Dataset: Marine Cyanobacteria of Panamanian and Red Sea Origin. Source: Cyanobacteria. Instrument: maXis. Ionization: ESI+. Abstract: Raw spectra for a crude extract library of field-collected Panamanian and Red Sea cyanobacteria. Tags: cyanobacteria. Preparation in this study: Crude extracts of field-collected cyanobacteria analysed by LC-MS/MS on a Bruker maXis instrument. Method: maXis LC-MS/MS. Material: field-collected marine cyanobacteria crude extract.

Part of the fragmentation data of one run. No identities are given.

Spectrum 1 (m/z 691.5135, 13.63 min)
116.0541 / 2
207.0991 / 3
355.1335 / 2
371.2235 / 2
449.2523 / 5
465.1441 / 2
465.2441 / 5
466.2499 / 3
467.2601 / 8
468.2588 / 4
577.3678 / 14
578.3719 / 4
579.3845 / 22
580.3864 / 6
581.3952 / 5
582.3871 / 2
603.2208 / 2
635.4488 / 3
688.5278 / 2
689.4951 / 45
691.5094 / 100

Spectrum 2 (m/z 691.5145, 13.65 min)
137.0210 / 1
355.1440 / 1
358.2112 / 1
376.2251 / 2
449.2458 / 1
465.2440 / 5
466.2444 / 2
467.2596 / 6
468.2673 / 3
533.3748 / 1
577.3704 / 7
578.3749 / 3
579.3868 / 20
580.3903 / 6
581.3899 / 2
668.1183 / 1
688.5172 / 2
689.4965 / 24
691.5104 / 100

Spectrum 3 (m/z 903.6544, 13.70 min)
136.1099 / 4
146.1235 / 4
236.2147 / 6
549.2508 / 10
551.2628 / 4
559.2264 / 4
591.2575 / 5
592.2642 / 6
606.2753 / 5
607.2766 / 5
608.2604 / 5
609.2686 / 12
624.2743 / 6
789.4583 / 7
884.5250 / 6
899.4988 / 5
899.6085 / 5
899.6785 / 4
899.7317 / 4
901.5894 / 24
901.6682 / 6
903.6483 / 100

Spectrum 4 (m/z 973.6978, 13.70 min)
259.0937 / 10
287.0928 / 6
315.0843 / 8
346.1929 / 6
351.1039 / 10
354.1804 / 11
363.1512 / 6
375.2763 / 6
389.2821 / 6
400.1758 / 14
418.1837 / 16
474.2401 / 7
802.5489 / 11
858.5313 / 7
861.5715 / 7
910.6547 / 6
913.6760 / 14
914.6699 / 10
970.6569 / 35
970.7880 / 8
971.6692 / 44
973.6965 / 100

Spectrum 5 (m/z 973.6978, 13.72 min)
215.1865 / 5
326.1738 / 6
327.1649 / 6
333.0945 / 6
351.1143 / 7
352.1221 / 6
372.1878 / 7
399.2421 / 6
400.1848 / 6
418.1823 / 6
433.2282 / 8
798.5073 / 7
801.5544 / 6
910.6180 / 6
911.6519 / 10
913.6689 / 9
914.6770 / 6
970.4822 / 8
970.6569 / 25
970.7234 / 8
971.6736 / 36
973.6969 / 100

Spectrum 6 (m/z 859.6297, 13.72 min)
233.0758 / 5
310.1502 / 8
310.2815 / 6
311.2848 / 7
327.2080 / 7
338.1335 / 8
445.2917 / 8
632.3743 / 5
651.4848 / 5
690.5196 / 6
691.5242 / 6
789.5574 / 16
790.5585 / 11
791.5577 / 5
856.5477 / 9
856.5919 / 10
857.5664 / 6
857.6603 / 8
859.6281 / 100

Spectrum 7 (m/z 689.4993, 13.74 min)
152.0741 / 3
353.1233 / 6
358.2258 / 3
376.2361 / 4
391.1791 / 3
447.2393 / 4
459.3097 / 3
465.2472 / 18
466.2515 / 7
467.2570 / 7
504.3021 / 3
521.3094 / 3
577.3707 / 36
578.3770 / 13
579.3870 / 12
580.3956 / 4
686.3544 / 2
686.5429 / 3
686.8122 / 2
687.3782 / 2
687.5076 / 3
689.4997 / 100

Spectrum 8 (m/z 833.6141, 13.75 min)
246.1012 / 3
283.2566 / 5
285.2754 / 2
305.2223 / 2
351.1072 / 2
463.3033 / 3
557.2592 / 3
581.1967 / 3
829.6348 / 3
830.5963 / 3
830.6590 / 5
831.6268 / 6
833.6121 / 100

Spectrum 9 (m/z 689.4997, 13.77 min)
133.1037 / 3
353.1203 / 4
391.1745 / 3
403.2418 / 3
409.1821 / 2
421.2541 / 2
447.2319 / 3
465.2497 / 17
466.2477 / 5
467.2562 / 5
521.3220 / 2
533.3836 / 3
577.3726 / 33
578.3707 / 12
579.3862 / 13
633.4242 / 3
634.4382 / 3
686.5146 / 3
686.5887 / 3
687.4678 / 3
687.5467 / 8
689.4978 / 100

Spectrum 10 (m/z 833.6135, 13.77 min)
318.1342 / 4
553.3017 / 3
712.5438 / 2
829.6062 / 4
830.4189 / 2
830.6375 / 5
831.6054 / 7
833.6114 / 100

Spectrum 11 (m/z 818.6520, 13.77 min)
288.1224 / 10
324.1423 / 10
392.2776 / 7
438.2865 / 16
482.2684 / 8
534.2578 / 8
535.2719 / 27
536.2701 / 41
537.2798 / 12
550.4175 / 8
586.4445 / 13
594.4047 / 11
662.5316 / 14
663.5431 / 12
706.5280 / 11
707.4766 / 9
814.5661 / 29
815.0644 / 23
815.5870 / 79
816.5949 / 37
817.0186 / 7
818.6480 / 100

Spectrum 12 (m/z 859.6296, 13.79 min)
279.0797 / 6
304.1580 / 3
338.1130 / 3
581.3202 / 4
606.2762 / 3
634.7269 / 3
714.4909 / 2
745.4995 / 2
790.5682 / 3
791.5584 / 3
855.6199 / 3
855.6719 / 3
856.4873 / 3
856.5705 / 2
857.3265 / 3
857.6880 / 3
859.6276 / 100

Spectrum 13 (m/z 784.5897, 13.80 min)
161.0977 / 8
187.0734 / 10
189.0902 / 7
205.0861 / 17
207.1064 / 7
215.0682 / 10
233.0804 / 28
251.0908 / 17
261.0710 / 17
261.1443 / 6
279.0852 / 100
280.0891 / 7
283.2636 / 11
289.1412 / 8
297.0947 / 43
353.1639 / 12
505.2804 / 13
595.4265 / 9
617.4001 / 18
677.4253 / 15
729.5251 / 28
730.5190 / 7

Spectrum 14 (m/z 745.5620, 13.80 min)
360.2509 / 7
448.3808 / 8
467.3642 / 9
491.3324 / 7
638.4721 / 5
709.3683 / 14
741.6039 / 6
742.6288 / 6
743.5499 / 8
745.5511 / 100

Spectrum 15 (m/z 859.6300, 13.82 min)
215.0695 / 2
279.0826 / 3
310.2880 / 2
376.2251 / 2
419.2765 / 2
445.2658 / 2
485.2270 / 2
519.3380 / 2
531.2301 / 3
532.2453 / 2
605.2681 / 3
606.2679 / 2
629.9261 / 2
789.5475 / 3
797.6051 / 2
855.4851 / 3
856.6152 / 2
856.6718 / 3
857.5684 / 3
857.6129 / 4
857.6897 / 3
859.6281 / 100

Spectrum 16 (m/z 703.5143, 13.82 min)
210.1225 / 5
261.1949 / 3
279.1922 / 3
347.2347 / 2
367.1388 / 4
368.1325 / 2
461.2559 / 3
479.2602 / 9
480.2610 / 7
535.3338 / 3
591.3862 / 23
592.3920 / 7
593.3979 / 5
700.5287 / 3
700.5754 / 3
701.4786 / 7
701.5301 / 7
701.6052 / 2
703.5107 / 100

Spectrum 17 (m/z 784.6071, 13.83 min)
205.0835 / 12
207.1036 / 7
215.0668 / 8
233.0820 / 19
247.2050 / 7
251.0927 / 16
261.0778 / 16
269.0974 / 8
279.0870 / 100
280.0844 / 8
283.2603 / 17
284.2642 / 11
297.0962 / 20
353.1606 / 10
361.2389 / 11
505.2744 / 11
561.3450 / 9
617.3973 / 12
677.4260 / 16
729.5225 / 31
730.5233 / 7
780.5305 / 10

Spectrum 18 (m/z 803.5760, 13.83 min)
122.0946 / 19
165.0903 / 14
309.2782 / 11
358.2195 / 26
359.2190 / 18
360.2326 / 99
362.2299 / 14
429.3719 / 72
430.3779 / 24
756.5668 / 12
770.5999 / 13
771.5671 / 12
788.5975 / 78
789.6045 / 49
791.6234 / 12
799.5842 / 100
799.6619 / 19
800.5919 / 53
800.6584 / 34
801.5814 / 25
801.6616 / 17
803.5646 / 47

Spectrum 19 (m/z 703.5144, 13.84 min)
181.0883 / 1
349.1223 / 1
479.2640 / 10
480.2652 / 1
591.3869 / 25
592.3903 / 10
593.3938 / 3
701.4781 / 1
701.5347 / 3
703.5118 / 100

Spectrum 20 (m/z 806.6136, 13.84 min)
124.0883 / 5
145.0997 / 6
159.1180 / 5
163.1130 / 5
165.0911 / 37
201.1292 / 7
219.1364 / 5
309.2774 / 7
358.2203 / 8
360.2346 / 43
361.2403 / 7
401.3458 / 5
429.3781 / 14
430.3769 / 8
510.3036 / 5
756.5826 / 5
771.5776 / 11
772.5871 / 11
788.5994 / 8
803.5618 / 10
804.5830 / 7
806.6137 / 100

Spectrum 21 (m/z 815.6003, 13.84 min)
189.1230 / 2
232.1342 / 2
234.1475 / 3
243.1771 / 2
306.1390 / 4
310.2791 / 3
392.2805 / 3
463.2937 / 2
504.4060 / 2
534.2616 / 16
535.2681 / 38
536.2723 / 11
537.2382 / 2
537.2829 / 6
550.4085 / 11
594.3911 / 3
660.5268 / 2
662.5271 / 4
706.5208 / 4
812.4507 / 3
813.5678 / 34
815.6006 / 100

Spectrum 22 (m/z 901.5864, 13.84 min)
503.2435 / 45
521.2528 / 19
537.2499 / 38
538.2574 / 98
539.2610 / 27
548.2457 / 20
549.2524 / 23
550.2510 / 21
565.2438 / 57
566.2429 / 37
581.2757 / 24
591.2589 / 19
605.2739 / 27
607.2518 / 36
608.2630 / 28
623.2858 / 46
624.2874 / 36
625.2666 / 100
626.2679 / 40
885.5474 / 38
899.6691 / 18
901.5844 / 100

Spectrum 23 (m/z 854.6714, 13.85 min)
119.0872 / 21
165.0477 / 24
247.2023 / 27
291.2304 / 21
309.2782 / 100
310.2828 / 96
581.3285 / 17
703.5173 / 18
789.5573 / 17
815.5969 / 40
815.6581 / 19
816.5975 / 29
851.5845 / 35
852.5927 / 34
854.6747 / 85

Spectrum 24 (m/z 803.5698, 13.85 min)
139.0529 / 20
165.0900 / 36
258.1872 / 20
328.2049 / 20
329.2230 / 20
344.2039 / 20
358.2217 / 21
360.2338 / 91
361.2359 / 31
429.3758 / 98
430.3772 / 35
771.5740 / 49
772.5836 / 23
788.5958 / 22
789.6121 / 47
790.6108 / 20
799.5875 / 100
799.6597 / 32
800.5942 / 71
800.6658 / 19
801.6013 / 35
803.5648 / 61

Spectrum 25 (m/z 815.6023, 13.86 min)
310.2879 / 2
311.2966 / 4
392.2869 / 3
420.2657 / 3
436.2702 / 3
448.2301 / 2
507.2739 / 2
528.3943 / 2
534.2618 / 8
535.2672 / 23
536.2724 / 10
537.2698 / 2
550.3978 / 3
550.4257 / 5
597.4085 / 2
660.5292 / 3
662.5418 / 3
706.5212 / 3
812.6331 / 4
813.5723 / 22
813.6714 / 2
815.6006 / 100

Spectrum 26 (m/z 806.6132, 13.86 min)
140.0564 / 13
146.1183 / 6
147.1205 / 9
165.0922 / 26
169.1015 / 6
180.0868 / 6
219.1393 / 6
233.1542 / 11
309.2772 / 16
328.2077 / 8
358.2185 / 11
360.2343 / 46
361.2377 / 11
429.3737 / 9
756.5805 / 6
771.5663 / 10
772.5640 / 13
788.5997 / 12
789.5986 / 9
803.5662 / 16
804.5837 / 7
806.6111 / 100

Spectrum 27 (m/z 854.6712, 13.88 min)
117.0936 / 26
133.0857 / 18
258.1508 / 17
291.2276 / 13
309.2780 / 100
310.2744 / 15
581.3129 / 26
703.5126 / 29
815.6083 / 21
851.5839 / 21
851.6998 / 14
852.5692 / 29
854.6727 / 36

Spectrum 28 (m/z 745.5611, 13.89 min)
191.0723 / 2
283.2580 / 3
431.1821 / 2
521.3232 / 2
619.4171 / 2
709.3672 / 5
741.5364 / 1
742.5224 / 3
743.5418 / 2
743.6672 / 3
743.7322 / 1
745.5589 / 100

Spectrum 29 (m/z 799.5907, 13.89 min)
118.0866 / 3
122.0958 / 8
162.1268 / 8
258.1854 / 9
313.2760 / 4
345.3133 / 3
350.2345 / 6
523.4698 / 4
524.4858 / 3
543.4176 / 6
560.4299 / 12
561.4316 / 3
570.4531 / 11
571.4525 / 5
574.3428 / 11
575.3411 / 4
589.4698 / 3
686.4583 / 29
687.4617 / 11
688.4600 / 6
742.5244 / 3
799.5903 / 100

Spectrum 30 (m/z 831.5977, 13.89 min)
146.1163 / 16
150.1259 / 18
477.2030 / 8
508.2146 / 7
549.2412 / 5
553.3013 / 9
589.3335 / 10
607.3477 / 9
608.3548 / 9
719.4702 / 24
720.4636 / 8
721.4907 / 10
828.5530 / 5
828.5947 / 20
829.5143 / 6
829.5880 / 11
829.6412 / 26
831.5964 / 100

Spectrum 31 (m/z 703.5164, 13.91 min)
461.2504 / 1
479.2599 / 8
480.2633 / 2
591.3867 / 21
592.3891 / 6
593.3943 / 1
701.5295 / 1
703.5125 / 100

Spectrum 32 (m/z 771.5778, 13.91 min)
213.1342 / 2
253.2495 / 2
258.1450 / 3
319.1329 / 3
324.8983 / 2
337.1461 / 2
376.2280 / 2
400.2820 / 1
401.2865 / 3
498.2850 / 2
688.5417 / 2
703.5083 / 10
704.5199 / 6
712.5590 / 1
752.5141 / 2
767.5433 / 1
768.6502 / 4
771.5748 / 100

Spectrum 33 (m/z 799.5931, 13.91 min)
116.1462 / 4
118.1211 / 11
122.0961 / 13
162.1288 / 8
258.1870 / 11
259.1874 / 7
293.1464 / 4
462.2021 / 9
469.3225 / 4
523.4744 / 7
543.4124 / 8
544.4277 / 4
560.4213 / 8
570.4506 / 7
571.4535 / 8
574.3353 / 10
588.4562 / 7
686.4556 / 28
687.4633 / 17
688.4575 / 5
796.6627 / 6
799.5876 / 100

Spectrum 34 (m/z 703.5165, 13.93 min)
286.1422 / 1
304.1557 / 1
322.1652 / 2
367.1324 / 1
434.2906 / 1
461.2525 / 2
479.2621 / 8
480.2670 / 1
591.3859 / 19
592.3915 / 8
593.3909 / 2
701.5325 / 3
703.5125 / 100

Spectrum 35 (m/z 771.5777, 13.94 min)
234.0737 / 2
258.1407 / 2
303.2327 / 2
309.2714 / 2
348.1406 / 2
400.2774 / 2
591.3655 / 2
600.4226 / 2
703.5137 / 5
704.5182 / 4
767.6219 / 2
767.6861 / 1
768.6257 / 1
769.4094 / 1
769.5259 / 2
771.5734 / 100

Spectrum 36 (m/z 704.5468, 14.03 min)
188.1050 / 6
190.1252 / 10
226.1226 / 5
245.1168 / 9
263.1269 / 6
276.1608 / 5
286.1428 / 18
287.1487 / 6
304.1552 / 19
305.1596 / 5
322.1644 / 23
323.1698 / 6
350.1622 / 14
434.2905 / 7
462.2814 / 9
463.2833 / 6
574.4062 / 6
575.4017 / 6
591.3864 / 8
701.5330 / 35
702.5334 / 26
704.5433 / 100

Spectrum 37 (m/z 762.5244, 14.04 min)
100.0760 / 15
102.1260 / 12
139.1123 / 7
309.2787 / 15
439.2077 / 16
440.2162 / 7
495.2624 / 68
496.2697 / 22
551.3218 / 33
552.3311 / 27
553.3334 / 13
607.3871 / 22
608.3880 / 10
663.4521 / 100
664.4563 / 55
664.5187 / 7
665.4586 / 20
725.3711 / 21
727.3369 / 7
759.5711 / 16
760.5984 / 8
762.5302 / 12

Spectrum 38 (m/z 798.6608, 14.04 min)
64.8958 / 8
133.0722 / 8
134.0942 / 27
136.1119 / 100
137.1083 / 19
138.1121 / 7
162.1295 / 7
186.1272 / 7
258.1849 / 19
350.2491 / 7
495.2692 / 8
542.4039 / 9
543.4167 / 6
546.4935 / 8
560.4343 / 10
561.4394 / 7
570.4489 / 9
589.4694 / 9
686.4495 / 7
795.6554 / 8
796.6121 / 6
798.6549 / 43

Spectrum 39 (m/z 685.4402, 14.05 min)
664.4581 / 1
685.4376 / 100

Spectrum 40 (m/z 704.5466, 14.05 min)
188.1064 / 11
190.1213 / 14
245.1168 / 9
286.1455 / 28
287.1494 / 12
304.1515 / 19
305.1643 / 10
322.1648 / 22
323.1718 / 11
350.1605 / 21
434.2894 / 21
462.2832 / 11
479.2652 / 9
495.2660 / 15
591.3876 / 21
663.4495 / 18
664.4520 / 9
701.3929 / 12
701.5304 / 34
702.4077 / 8
702.5392 / 44
704.5408 / 100

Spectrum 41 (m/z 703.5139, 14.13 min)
158.9621 / 10
245.1190 / 5
276.1576 / 5
286.1390 / 8
319.1524 / 6
367.1318 / 5
383.1410 / 4
439.2080 / 4
462.2935 / 5
479.2565 / 13
495.2656 / 7
591.3885 / 14
592.3925 / 9
593.3941 / 4
663.4456 / 19
700.3474 / 4
700.3909 / 4
701.3969 / 16
701.5333 / 32
701.9594 / 5
703.5085 / 100
